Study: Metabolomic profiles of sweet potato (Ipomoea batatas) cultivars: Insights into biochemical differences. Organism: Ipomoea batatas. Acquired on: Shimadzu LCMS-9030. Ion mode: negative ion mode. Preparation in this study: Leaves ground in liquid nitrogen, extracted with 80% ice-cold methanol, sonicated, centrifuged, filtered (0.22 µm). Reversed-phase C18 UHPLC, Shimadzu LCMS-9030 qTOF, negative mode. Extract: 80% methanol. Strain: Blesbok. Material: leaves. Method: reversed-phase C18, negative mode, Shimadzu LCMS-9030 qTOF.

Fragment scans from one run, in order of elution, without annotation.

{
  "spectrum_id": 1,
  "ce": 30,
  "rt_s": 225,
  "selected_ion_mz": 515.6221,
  "peak_list": [[135.045, 32.3], [161.024, 27.4], [173.045, 91.4], [174.049, 35.1], [179.035, 100.0], [180.038, 35.9], [191.056, 84.1], [192.059, 20.8], [353.089, 27.2], [354.091, 19.1]]
}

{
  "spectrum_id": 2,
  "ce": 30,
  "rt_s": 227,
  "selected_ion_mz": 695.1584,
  "peak_list": [[173.046, 28.1], [179.036, 100.0], [191.056, 35.3], [229.013, 22.6], [339.052, 73.3], [340.056, 67.6], [341.058, 72.3], [353.090, 40.8], [515.121, 83.9], [533.135, 64.3]]
}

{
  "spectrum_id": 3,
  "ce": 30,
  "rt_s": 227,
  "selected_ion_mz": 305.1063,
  "peak_list": [[305.105, 100.0]]
}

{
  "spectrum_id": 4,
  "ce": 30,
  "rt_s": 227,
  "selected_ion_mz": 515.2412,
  "peak_list": [[135.045, 26.9], [137.024, 2.6], [155.035, 6.5], [161.024, 12.5], [173.045, 66.5], [179.035, 100.0], [191.056, 97.4], [335.078, 7.3], [353.088, 24.2]]
}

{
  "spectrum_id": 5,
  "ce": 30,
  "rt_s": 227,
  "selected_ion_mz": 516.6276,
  "peak_list": [[135.045, 35.0], [173.045, 53.4], [174.049, 30.6], [175.050, 22.4], [179.035, 94.5], [180.038, 46.6], [191.056, 100.0], [192.059, 39.1], [193.061, 34.4], [355.095, 21.1]]
}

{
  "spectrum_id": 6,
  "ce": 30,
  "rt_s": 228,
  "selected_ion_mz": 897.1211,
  "peak_list": [[301.036, 74.2], [305.102, 2.2], [380.993, 100.0], [515.121, 20.2], [516.123, 8.0]]
}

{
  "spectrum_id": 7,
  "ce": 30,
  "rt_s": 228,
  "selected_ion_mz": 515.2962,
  "peak_list": [[135.045, 28.0], [137.024, 2.1], [155.035, 5.5], [161.024, 9.4], [173.045, 47.8], [179.035, 86.4], [191.056, 100.0], [335.077, 5.0], [353.088, 20.6]]
}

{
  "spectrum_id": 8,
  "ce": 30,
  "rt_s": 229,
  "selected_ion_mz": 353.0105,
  "peak_list": [[111.045, 3.6], [133.030, 3.5], [134.036, 6.0], [135.045, 77.1], [155.034, 2.3], [161.023, 3.4], [173.045, 5.5], [179.035, 31.9], [191.056, 100.0], [191.139, 2.9]]
}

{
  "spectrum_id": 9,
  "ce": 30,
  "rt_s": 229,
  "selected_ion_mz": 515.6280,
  "peak_list": [[135.045, 21.9], [161.024, 7.9], [173.045, 35.1], [174.049, 9.8], [179.035, 72.9], [180.038, 32.8], [191.056, 100.0], [192.059, 35.6], [353.088, 12.9], [354.091, 17.9]]
}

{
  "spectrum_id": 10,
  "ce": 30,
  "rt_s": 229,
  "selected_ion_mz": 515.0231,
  "peak_list": [[135.045, 22.0], [155.035, 3.5], [161.024, 6.9], [173.045, 31.7], [179.035, 74.1], [191.056, 100.0], [335.077, 3.6], [353.088, 20.6]]
}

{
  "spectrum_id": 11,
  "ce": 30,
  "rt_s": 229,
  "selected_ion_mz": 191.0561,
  "peak_list": [[109.028, 100.0]]
}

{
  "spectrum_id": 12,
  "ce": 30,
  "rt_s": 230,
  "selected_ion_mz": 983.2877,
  "peak_list": [[465.142, 3.5], [467.160, 100.0], [467.286, 4.0], [467.742, 2.0]]
}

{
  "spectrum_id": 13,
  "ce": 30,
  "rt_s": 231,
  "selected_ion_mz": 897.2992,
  "peak_list": [[301.035, 92.4], [301.138, 2.4], [301.152, 2.1], [380.993, 100.0], [381.125, 2.4], [515.120, 3.0]]
}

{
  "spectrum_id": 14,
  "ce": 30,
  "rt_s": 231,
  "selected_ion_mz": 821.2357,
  "peak_list": [[305.070, 3.7], [305.107, 100.0], [305.206, 3.2], [305.222, 2.7], [515.119, 2.5]]
}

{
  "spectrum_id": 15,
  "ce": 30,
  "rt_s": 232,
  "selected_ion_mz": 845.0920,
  "peak_list": [[301.036, 100.0], [380.993, 62.4], [515.121, 14.2], [516.122, 5.0]]
}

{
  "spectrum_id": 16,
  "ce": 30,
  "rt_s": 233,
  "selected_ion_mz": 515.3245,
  "peak_list": [[135.045, 27.8], [137.024, 2.2], [155.035, 5.3], [161.024, 6.6], [173.045, 79.2], [179.035, 100.0], [191.056, 90.4], [353.088, 27.4]]
}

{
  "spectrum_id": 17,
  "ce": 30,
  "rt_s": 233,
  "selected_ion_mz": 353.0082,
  "peak_list": [[111.046, 7.9], [133.030, 3.9], [134.037, 8.1], [135.045, 96.7], [161.023, 3.9], [173.044, 12.3], [179.034, 38.7], [191.055, 100.0], [191.134, 4.5]]
}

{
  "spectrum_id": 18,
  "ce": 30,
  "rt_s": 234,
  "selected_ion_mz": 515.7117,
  "peak_list": [[135.045, 19.8], [136.048, 9.7], [173.045, 100.0], [174.049, 36.7], [179.035, 98.0], [180.038, 53.4], [191.056, 83.5], [192.059, 32.0], [353.088, 20.2], [354.092, 35.9]]
}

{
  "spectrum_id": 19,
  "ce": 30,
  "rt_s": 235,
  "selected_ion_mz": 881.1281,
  "peak_list": [[284.975, 2.6], [285.040, 28.3], [301.036, 3.5], [364.998, 100.0], [365.100, 2.6]]
}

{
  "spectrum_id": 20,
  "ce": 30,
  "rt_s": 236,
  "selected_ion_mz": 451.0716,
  "peak_list": [[267.066, 47.9], [326.082, 100.0], [341.100, 45.8], [353.103, 26.3], [451.072, 86.8]]
}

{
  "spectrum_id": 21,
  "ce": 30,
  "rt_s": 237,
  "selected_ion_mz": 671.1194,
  "peak_list": [[173.046, 27.4], [179.035, 20.0], [191.056, 58.3], [247.056, 57.0], [273.033, 100.0], [291.044, 34.4], [335.035, 44.6], [353.089, 39.5], [509.089, 60.5], [515.123, 17.1]]
}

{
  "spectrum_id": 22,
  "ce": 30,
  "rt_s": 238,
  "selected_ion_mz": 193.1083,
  "peak_list": [[105.034, 2.7], [132.021, 14.9], [133.029, 100.0], [134.037, 12.7], [161.024, 9.9]]
}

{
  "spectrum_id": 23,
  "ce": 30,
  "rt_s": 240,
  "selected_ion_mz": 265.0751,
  "peak_list": [[104.385, 100.0]]
}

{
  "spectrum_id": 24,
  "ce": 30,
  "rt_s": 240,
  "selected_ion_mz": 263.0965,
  "peak_list": [[103.073, 24.4], [133.069, 100.0]]
}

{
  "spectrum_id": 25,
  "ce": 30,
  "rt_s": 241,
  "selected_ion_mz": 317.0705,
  "peak_list": [[204.255, 100.0]]
}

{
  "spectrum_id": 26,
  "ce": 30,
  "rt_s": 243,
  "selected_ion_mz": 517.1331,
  "peak_list": [[133.029, 8.3], [135.045, 9.1], [161.024, 100.0], [173.045, 8.6], [179.035, 19.2], [181.040, 4.5], [191.056, 10.3], [192.060, 4.4], [193.061, 7.4], [473.146, 12.0]]
}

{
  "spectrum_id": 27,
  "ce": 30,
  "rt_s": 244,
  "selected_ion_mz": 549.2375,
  "peak_list": [[133.028, 5.5], [135.046, 5.8], [161.024, 100.0], [179.035, 22.8], [207.102, 9.9], [371.209, 15.7], [387.133, 10.3], [387.167, 50.6], [503.251, 25.6], [549.235, 31.0]]
}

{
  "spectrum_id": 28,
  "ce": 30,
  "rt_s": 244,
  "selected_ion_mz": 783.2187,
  "peak_list": [[267.091, 100.0], [267.181, 2.4]]
}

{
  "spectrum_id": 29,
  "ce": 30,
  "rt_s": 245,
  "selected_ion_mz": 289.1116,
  "peak_list": [[134.037, 33.2], [161.024, 34.1], [289.112, 100.0]]
}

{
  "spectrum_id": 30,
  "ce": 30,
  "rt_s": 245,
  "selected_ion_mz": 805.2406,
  "peak_list": [[289.075, 9.6], [289.112, 100.0], [289.217, 2.3]]
}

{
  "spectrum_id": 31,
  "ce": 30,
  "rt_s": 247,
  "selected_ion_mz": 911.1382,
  "peak_list": [[289.112, 4.1], [315.051, 100.0], [315.156, 4.1], [395.008, 97.8], [395.141, 3.3]]
}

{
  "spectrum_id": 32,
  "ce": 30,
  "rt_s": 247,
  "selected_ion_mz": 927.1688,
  "peak_list": [[289.112, 9.4], [315.052, 86.7], [395.009, 100.0]]
}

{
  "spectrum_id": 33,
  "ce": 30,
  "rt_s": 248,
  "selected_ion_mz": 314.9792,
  "peak_list": [[121.029, 48.9], [149.995, 17.4], [151.002, 12.8], [165.019, 100.0], [255.029, 12.6], [300.027, 33.0]]
}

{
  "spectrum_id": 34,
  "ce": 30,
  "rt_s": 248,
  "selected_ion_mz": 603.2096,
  "peak_list": [[173.045, 100.0], [179.035, 7.7], [187.134, 10.4], [191.056, 16.8], [223.134, 25.4], [267.123, 11.7], [361.188, 84.6], [423.134, 17.0], [441.145, 38.9], [441.178, 39.6]]
}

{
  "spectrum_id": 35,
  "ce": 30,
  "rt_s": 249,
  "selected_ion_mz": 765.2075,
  "peak_list": [[267.091, 100.0], [289.111, 11.9], [395.011, 6.0], [685.253, 3.2], [765.208, 22.3]]
}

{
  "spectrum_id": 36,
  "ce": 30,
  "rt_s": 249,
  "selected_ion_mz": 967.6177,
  "peak_list": [[289.112, 100.0], [289.207, 2.6], [289.227, 3.5]]
}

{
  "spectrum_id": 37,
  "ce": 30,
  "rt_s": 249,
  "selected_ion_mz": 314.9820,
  "peak_list": [[108.026, 6.2], [121.031, 36.9], [149.025, 11.9], [165.019, 100.0], [216.042, 7.9], [227.033, 10.4], [300.029, 11.3]]
}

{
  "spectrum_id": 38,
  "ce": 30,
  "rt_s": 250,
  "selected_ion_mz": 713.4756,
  "peak_list": [[289.114, 3.3], [395.007, 2.3], [677.497, 8.6], [713.475, 100.0]]
}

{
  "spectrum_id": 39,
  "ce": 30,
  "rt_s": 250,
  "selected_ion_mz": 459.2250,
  "peak_list": [[101.024, 63.6], [159.035, 47.9], [395.007, 100.0]]
}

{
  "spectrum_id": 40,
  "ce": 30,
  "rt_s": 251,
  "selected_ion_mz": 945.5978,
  "peak_list": [[267.091, 100.0], [289.112, 4.9], [395.014, 2.5]]
}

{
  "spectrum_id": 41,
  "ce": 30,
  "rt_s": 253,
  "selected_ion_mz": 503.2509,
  "peak_list": [[129.019, 100.0]]
}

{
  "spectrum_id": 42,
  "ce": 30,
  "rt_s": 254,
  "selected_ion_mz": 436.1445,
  "peak_list": [[164.072, 100.0], [282.825, 12.7], [356.188, 79.4]]
}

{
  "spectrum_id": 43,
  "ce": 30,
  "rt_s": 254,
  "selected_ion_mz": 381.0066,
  "peak_list": [[151.002, 38.1], [178.999, 30.7], [227.037, 38.8], [255.030, 54.2], [256.038, 27.3], [284.033, 100.0], [286.039, 35.8], [299.055, 72.4], [301.063, 68.4]]
}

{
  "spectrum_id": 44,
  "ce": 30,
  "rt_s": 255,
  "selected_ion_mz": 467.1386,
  "peak_list": [[161.024, 10.9], [305.107, 100.0], [387.183, 8.8]]
}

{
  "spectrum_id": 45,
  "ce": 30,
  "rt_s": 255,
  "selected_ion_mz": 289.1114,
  "peak_list": [[159.045, 39.4], [172.051, 25.0], [186.069, 36.9], [187.039, 28.9], [201.057, 22.3], [259.060, 20.2], [289.112, 100.0]]
}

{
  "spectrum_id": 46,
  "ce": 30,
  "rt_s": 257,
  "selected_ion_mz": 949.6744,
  "peak_list": [[903.668, 100.0], [903.857, 2.3], [949.672, 14.7]]
}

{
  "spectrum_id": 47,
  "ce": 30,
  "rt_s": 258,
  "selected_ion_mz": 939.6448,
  "peak_list": [[939.645, 100.0], [939.817, 2.6], [939.840, 1.3]]
}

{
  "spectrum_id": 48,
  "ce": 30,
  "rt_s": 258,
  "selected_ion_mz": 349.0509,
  "peak_list": [[174.001, 17.6], [188.018, 7.5], [201.998, 21.3], [202.033, 16.4], [230.027, 7.4], [234.023, 100.0], [247.029, 8.1], [248.037, 10.9], [250.054, 17.5], [262.055, 17.4]]
}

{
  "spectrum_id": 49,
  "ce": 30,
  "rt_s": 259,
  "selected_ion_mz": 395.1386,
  "peak_list": [[121.029, 14.0], [165.019, 92.4], [193.015, 18.6], [198.990, 7.4], [241.001, 6.2], [271.024, 6.3], [287.057, 7.6], [300.028, 32.5], [315.052, 69.1], [395.138, 100.0]]
}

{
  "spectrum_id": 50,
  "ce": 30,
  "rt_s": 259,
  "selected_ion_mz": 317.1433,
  "peak_list": [[317.142, 100.0]]
}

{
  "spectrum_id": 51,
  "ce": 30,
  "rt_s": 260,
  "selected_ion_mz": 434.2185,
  "peak_list": [[147.045, 24.4], [164.073, 100.0], [206.084, 40.6], [225.148, 10.7], [227.128, 9.1]]
}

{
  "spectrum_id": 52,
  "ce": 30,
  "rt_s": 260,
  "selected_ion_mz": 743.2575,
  "peak_list": [[137.775, 3.6], [257.130, 77.5], [301.120, 100.0], [397.146, 11.6]]
}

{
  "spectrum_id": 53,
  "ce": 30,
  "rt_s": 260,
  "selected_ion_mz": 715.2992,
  "peak_list": [[460.389, 27.1], [516.220, 55.5], [546.192, 93.5], [547.236, 49.2], [560.205, 93.2], [592.230, 43.2], [607.253, 56.8], [639.282, 89.0], [683.276, 100.0], [715.298, 55.2]]
}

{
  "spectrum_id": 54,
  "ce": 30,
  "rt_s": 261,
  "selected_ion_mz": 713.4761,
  "peak_list": [[173.049, 4.6], [713.475, 100.0]]
}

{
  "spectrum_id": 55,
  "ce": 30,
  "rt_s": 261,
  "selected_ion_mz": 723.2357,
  "peak_list": [[528.146, 18.6], [600.164, 6.2], [611.253, 8.7], [643.279, 5.5], [647.222, 4.6], [677.500, 100.0], [723.235, 75.0]]
}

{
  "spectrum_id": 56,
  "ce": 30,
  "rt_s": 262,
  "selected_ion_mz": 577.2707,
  "peak_list": [[135.045, 16.1], [161.023, 100.0], [179.036, 24.0], [191.055, 18.1], [518.129, 15.7], [531.281, 14.1], [577.265, 73.8]]
}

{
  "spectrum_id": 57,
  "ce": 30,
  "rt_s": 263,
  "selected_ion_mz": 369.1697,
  "peak_list": [[199.133, 5.6], [201.150, 100.0]]
}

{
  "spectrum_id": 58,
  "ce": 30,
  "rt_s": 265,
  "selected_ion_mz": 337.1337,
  "peak_list": [[118.827, 67.0], [162.344, 100.0], [320.986, 56.4]]
}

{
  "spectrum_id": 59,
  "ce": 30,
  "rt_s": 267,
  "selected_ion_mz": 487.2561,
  "peak_list": [[161.023, 100.0]]
}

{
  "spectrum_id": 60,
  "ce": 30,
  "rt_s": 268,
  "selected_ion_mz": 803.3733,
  "peak_list": [[315.181, 70.0], [357.192, 100.0], [391.665, 12.4], [771.295, 89.0]]
}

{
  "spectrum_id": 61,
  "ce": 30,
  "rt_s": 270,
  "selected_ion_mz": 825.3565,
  "peak_list": [[337.164, 79.7], [339.053, 15.9], [379.175, 100.0], [397.187, 44.7], [423.166, 18.4]]
}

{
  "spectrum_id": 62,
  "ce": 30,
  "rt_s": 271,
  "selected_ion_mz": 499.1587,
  "peak_list": [[161.045, 100.0]]
}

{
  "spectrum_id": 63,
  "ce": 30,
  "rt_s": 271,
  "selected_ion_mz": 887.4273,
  "peak_list": [[399.235, 38.7], [441.252, 100.0]]
}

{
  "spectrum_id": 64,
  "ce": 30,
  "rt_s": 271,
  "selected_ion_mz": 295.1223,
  "peak_list": [[215.167, 100.0]]
}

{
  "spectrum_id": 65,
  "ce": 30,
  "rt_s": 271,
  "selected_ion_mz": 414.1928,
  "peak_list": [[147.045, 32.0], [163.943, 4.9], [163.958, 3.0], [164.072, 100.0], [164.124, 5.6], [186.151, 7.4], [334.203, 47.1]]
}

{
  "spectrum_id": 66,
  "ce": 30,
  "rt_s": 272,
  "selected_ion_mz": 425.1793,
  "peak_list": [[132.506, 100.0]]
}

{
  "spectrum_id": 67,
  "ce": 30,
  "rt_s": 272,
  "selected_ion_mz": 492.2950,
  "peak_list": [[180.066, 100.0], [492.297, 66.3]]
}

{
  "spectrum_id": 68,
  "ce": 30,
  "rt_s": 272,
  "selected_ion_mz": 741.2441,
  "peak_list": [[229.015, 10.3], [295.061, 33.8], [317.103, 6.5], [339.052, 100.0], [543.218, 8.5], [653.267, 12.0]]
}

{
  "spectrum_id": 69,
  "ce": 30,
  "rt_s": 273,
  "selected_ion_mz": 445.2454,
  "peak_list": [[205.596, 100.0]]
}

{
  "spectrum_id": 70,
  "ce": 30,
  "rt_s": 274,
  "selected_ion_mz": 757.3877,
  "peak_list": [[739.372, 8.7], [757.387, 100.0]]
}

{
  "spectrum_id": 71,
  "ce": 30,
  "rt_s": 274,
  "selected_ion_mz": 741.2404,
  "peak_list": [[229.015, 8.3], [295.062, 23.8], [317.107, 5.0], [339.052, 100.0], [543.222, 11.5], [649.120, 2.5], [653.262, 17.7]]
}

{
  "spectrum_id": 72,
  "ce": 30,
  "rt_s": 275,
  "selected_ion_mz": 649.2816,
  "peak_list": [[161.025, 42.2], [162.030, 11.2], [605.289, 100.0]]
}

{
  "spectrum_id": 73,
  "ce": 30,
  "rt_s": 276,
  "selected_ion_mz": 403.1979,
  "peak_list": [[179.296, 100.0]]
}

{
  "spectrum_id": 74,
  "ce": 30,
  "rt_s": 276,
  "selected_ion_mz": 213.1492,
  "peak_list": [[119.340, 100.0]]
}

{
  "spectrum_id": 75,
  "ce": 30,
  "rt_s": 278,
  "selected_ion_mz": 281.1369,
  "peak_list": [[183.140, 75.3], [189.047, 40.3], [195.139, 100.0], [213.151, 86.3]]
}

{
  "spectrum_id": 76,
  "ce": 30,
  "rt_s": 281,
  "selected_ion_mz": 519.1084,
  "peak_list": [[133.029, 9.6], [135.045, 4.5], [161.024, 100.0], [179.035, 9.3]]
}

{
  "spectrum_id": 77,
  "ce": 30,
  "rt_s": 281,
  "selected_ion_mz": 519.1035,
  "peak_list": [[133.029, 7.0], [135.044, 5.0], [161.024, 100.0], [161.092, 2.3], [179.035, 8.9]]
}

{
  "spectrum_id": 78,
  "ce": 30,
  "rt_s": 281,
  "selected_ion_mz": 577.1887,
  "peak_list": [[161.025, 100.0], [179.034, 35.9], [365.090, 34.9], [519.226, 66.7]]
}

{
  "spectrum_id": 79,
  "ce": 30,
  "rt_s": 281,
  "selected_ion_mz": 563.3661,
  "peak_list": [[133.029, 5.8], [135.045, 6.9], [161.024, 100.0], [161.101, 2.3], [161.110, 2.4], [179.034, 9.8], [477.214, 6.5], [519.224, 61.5]]
}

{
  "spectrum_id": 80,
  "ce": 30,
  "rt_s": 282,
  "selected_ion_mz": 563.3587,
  "peak_list": [[133.029, 5.9], [135.045, 5.6], [161.024, 100.0], [161.099, 2.1], [161.110, 2.4], [179.035, 11.3], [477.213, 6.4], [519.224, 64.5]]
}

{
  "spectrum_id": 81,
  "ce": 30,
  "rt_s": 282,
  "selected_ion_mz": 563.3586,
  "peak_list": [[133.029, 6.0], [135.045, 6.3], [161.024, 100.0], [161.099, 2.6], [179.035, 10.9], [477.214, 5.8], [519.224, 61.7], [519.368, 2.5]]
}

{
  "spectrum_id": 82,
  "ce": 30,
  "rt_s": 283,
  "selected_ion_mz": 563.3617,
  "peak_list": [[133.029, 6.2], [135.045, 6.1], [161.024, 100.0], [161.100, 2.6], [161.113, 2.1], [179.035, 12.8], [477.214, 6.7], [519.224, 55.6]]
}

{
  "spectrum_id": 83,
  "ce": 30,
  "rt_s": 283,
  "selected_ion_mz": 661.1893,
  "peak_list": [[161.024, 25.2], [179.036, 5.4], [477.213, 5.7], [519.225, 100.0]]
}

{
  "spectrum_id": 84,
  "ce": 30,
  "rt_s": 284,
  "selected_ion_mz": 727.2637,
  "peak_list": [[547.239, 27.2], [565.253, 16.3], [591.226, 22.2], [607.259, 100.0], [651.248, 85.4], [683.279, 18.7]]
}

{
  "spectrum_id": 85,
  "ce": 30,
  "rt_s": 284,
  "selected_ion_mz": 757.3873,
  "peak_list": [[192.841, 3.1], [263.052, 2.4], [551.304, 10.1], [739.381, 7.6], [757.386, 100.0]]
}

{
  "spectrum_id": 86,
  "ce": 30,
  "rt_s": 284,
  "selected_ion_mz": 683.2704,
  "peak_list": [[305.096, 36.4], [365.117, 29.0], [400.168, 43.4], [519.230, 35.6], [547.232, 54.1], [565.247, 45.9], [607.258, 100.0], [651.249, 97.3]]
}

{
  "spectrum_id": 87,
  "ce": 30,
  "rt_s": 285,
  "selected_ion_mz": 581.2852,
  "peak_list": [[164.071, 74.5], [206.082, 100.0], [356.185, 20.3], [374.197, 36.2], [563.281, 31.6], [581.289, 79.0]]
}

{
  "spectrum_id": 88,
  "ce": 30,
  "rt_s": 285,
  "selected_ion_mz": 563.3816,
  "peak_list": [[133.029, 7.4], [135.045, 5.6], [161.024, 100.0], [161.112, 2.4], [179.034, 14.0], [477.214, 5.3], [519.225, 44.2]]
}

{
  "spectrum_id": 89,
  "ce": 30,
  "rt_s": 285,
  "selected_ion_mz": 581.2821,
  "peak_list": [[164.072, 34.4], [206.083, 99.1], [374.200, 42.9], [581.290, 100.0]]
}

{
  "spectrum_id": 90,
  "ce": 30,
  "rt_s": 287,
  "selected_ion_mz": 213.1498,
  "peak_list": [[144.843, 100.0]]
}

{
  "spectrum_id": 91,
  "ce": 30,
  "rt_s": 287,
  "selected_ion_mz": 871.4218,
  "peak_list": [[173.044, 10.9], [697.363, 48.2], [722.609, 2.5], [871.422, 100.0]]
}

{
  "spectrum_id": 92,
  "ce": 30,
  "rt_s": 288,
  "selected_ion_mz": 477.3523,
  "peak_list": [[133.029, 8.5], [135.044, 5.7], [161.024, 100.0], [161.099, 2.6], [179.034, 10.5]]
}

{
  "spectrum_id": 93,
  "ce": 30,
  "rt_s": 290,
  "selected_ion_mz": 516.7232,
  "peak_list": [[135.045, 35.2], [162.028, 19.4], [173.046, 100.0]]
}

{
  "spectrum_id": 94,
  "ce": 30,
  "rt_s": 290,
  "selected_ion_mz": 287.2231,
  "peak_list": [[269.213, 34.3], [287.224, 100.0]]
}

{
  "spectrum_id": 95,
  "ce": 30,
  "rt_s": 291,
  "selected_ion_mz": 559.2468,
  "peak_list": [[161.023, 77.5], [164.072, 25.3], [330.172, 71.6], [559.251, 100.0]]
}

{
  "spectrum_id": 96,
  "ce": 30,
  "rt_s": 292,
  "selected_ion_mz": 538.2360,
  "peak_list": [[161.024, 21.5], [164.073, 71.5], [165.075, 27.0], [173.045, 60.4], [330.172, 45.0], [331.175, 100.0], [520.257, 42.8]]
}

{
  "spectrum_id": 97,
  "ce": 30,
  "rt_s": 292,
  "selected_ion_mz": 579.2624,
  "peak_list": [[173.044, 81.5], [417.249, 100.0]]
}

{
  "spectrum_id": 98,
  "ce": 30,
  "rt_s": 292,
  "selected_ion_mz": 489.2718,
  "peak_list": [[161.023, 100.0]]
}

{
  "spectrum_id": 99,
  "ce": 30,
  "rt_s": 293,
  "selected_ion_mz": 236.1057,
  "peak_list": [[177.092, 100.0]]
}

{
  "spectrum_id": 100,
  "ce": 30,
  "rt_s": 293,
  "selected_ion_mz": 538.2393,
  "peak_list": [[147.044, 38.2], [164.071, 52.0], [165.075, 50.4], [173.044, 38.0], [206.084, 31.9], [207.087, 32.1], [330.170, 51.7], [331.177, 100.0], [376.076, 31.9], [520.252, 36.8]]
}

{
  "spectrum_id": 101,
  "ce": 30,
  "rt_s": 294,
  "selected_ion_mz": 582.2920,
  "peak_list": [[148.048, 9.3], [164.072, 47.0], [165.075, 23.0], [206.081, 35.8], [207.083, 22.1], [375.200, 23.0], [397.109, 5.7], [564.279, 23.5], [582.290, 100.0]]
}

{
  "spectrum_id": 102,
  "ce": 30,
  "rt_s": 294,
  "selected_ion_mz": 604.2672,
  "peak_list": [[161.023, 100.0], [206.082, 45.3]]
}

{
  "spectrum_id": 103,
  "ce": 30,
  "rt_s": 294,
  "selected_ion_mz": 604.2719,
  "peak_list": [[161.025, 60.5], [162.029, 35.7], [173.045, 55.4], [375.202, 30.0], [604.277, 100.0]]
}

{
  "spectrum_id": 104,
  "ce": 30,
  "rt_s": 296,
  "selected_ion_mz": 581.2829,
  "peak_list": [[164.072, 29.0], [206.082, 44.7], [356.189, 22.1], [372.216, 16.9], [374.197, 40.7], [438.093, 5.9], [563.280, 14.5], [581.291, 100.0]]
}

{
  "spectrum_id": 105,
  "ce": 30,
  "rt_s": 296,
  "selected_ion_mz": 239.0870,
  "peak_list": [[195.042, 100.0], [199.880, 86.7]]
}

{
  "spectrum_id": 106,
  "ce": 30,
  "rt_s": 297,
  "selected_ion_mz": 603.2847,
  "peak_list": [[161.024, 65.9], [173.045, 37.4], [206.083, 50.2], [603.290, 100.0]]
}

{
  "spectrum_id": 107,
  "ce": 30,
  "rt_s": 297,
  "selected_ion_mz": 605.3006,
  "peak_list": [[161.024, 71.1], [362.609, 5.8], [375.065, 12.2], [605.297, 100.0]]
}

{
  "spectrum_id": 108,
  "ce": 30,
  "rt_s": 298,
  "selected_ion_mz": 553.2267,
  "peak_list": [[127.001, 100.0]]
}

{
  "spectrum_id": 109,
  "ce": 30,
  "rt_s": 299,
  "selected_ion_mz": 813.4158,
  "peak_list": [[147.381, 9.0], [813.414, 100.0]]
}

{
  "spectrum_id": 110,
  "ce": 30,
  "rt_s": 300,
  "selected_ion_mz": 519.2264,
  "peak_list": [[161.024, 100.0], [519.223, 28.8]]
}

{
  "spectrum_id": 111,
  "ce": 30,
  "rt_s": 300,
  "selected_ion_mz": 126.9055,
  "peak_list": [[126.904, 100.0]]
}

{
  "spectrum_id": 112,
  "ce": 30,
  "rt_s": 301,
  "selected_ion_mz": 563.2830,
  "peak_list": [[135.044, 10.0], [161.025, 100.0], [164.074, 27.1], [179.036, 13.1], [356.187, 8.8], [519.221, 7.0], [519.235, 10.0], [563.282, 64.6]]
}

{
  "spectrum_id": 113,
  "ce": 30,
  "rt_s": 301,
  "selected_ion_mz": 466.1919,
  "peak_list": [[386.231, 100.0]]
}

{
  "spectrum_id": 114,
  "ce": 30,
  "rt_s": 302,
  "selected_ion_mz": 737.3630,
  "peak_list": [[293.212, 100.0], [397.137, 76.6], [415.146, 73.2]]
}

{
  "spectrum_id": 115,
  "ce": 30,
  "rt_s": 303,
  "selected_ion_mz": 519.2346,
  "peak_list": [[161.023, 100.0], [356.602, 20.2]]
}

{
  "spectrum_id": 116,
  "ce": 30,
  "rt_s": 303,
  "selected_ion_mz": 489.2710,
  "peak_list": [[388.102, 100.0]]
}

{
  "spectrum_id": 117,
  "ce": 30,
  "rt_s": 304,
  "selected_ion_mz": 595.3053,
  "peak_list": [[164.074, 100.0], [206.082, 97.1], [595.302, 67.6]]
}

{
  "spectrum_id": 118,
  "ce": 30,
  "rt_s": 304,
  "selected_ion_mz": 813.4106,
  "peak_list": [[683.708, 4.1], [813.417, 100.0]]
}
